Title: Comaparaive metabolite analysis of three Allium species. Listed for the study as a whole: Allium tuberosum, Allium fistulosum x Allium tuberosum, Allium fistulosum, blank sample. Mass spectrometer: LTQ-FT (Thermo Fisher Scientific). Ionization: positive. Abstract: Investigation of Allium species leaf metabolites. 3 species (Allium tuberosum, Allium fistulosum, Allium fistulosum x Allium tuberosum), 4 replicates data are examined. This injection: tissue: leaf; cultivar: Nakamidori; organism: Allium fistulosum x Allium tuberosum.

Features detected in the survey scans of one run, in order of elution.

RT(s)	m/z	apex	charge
1592	142.097	4.6e4	-
1592	1147.072	2.2e4	-
1592	195.088	2.1e4	-
1592	810.844	1.7e4	-
1592	347.085	1.6e4	-
1592	380.037	1.6e4	-
1594	411.060	4.4e4	-
1594	529.137	3.5e4	-
1596	503.213	8.9e4	-
1596	301.042	8.0e4	-
1596	376.042	3.8e4	-
1596	300.021	3.8e4	-
1596	376.032	2.8e4	-
1600	960.894	2.8e4	2
1600	1103.702	1.9e4	-
1602	142.097	4.6e4	-
1602	378.028	1.7e4	-
1606	224.185	1.2e5	-
1606	207.159	4.3e4	-
1608	558.920	2.5e4	-
1608	539.613	2.4e4	-
1609	818.412	2.1e4	-
1611	539.620	2.4e4	-
1611	359.743	2.0e4	-
1611	609.310	1.6e4	-
1613	236.184	5.1e4	-
1613	376.043	4.2e4	-
1613	269.812	1.8e4	-
1615	539.626	2.0e4	-
1616	535.215	2.7e4	-
1616	185.012	2.7e4	-
1616	325.963	2.3e4	-
1616	628.194	2.2e4	-
1616	1101.660	1.6e4	-
1618	301.042	9.0e4	-
1618	226.039	3.9e4	-
1618	539.633	1.7e4	-
1618	269.809	1.7e4	-
1620	142.097	4.2e4	-
1628	419.441	2.3e4	-
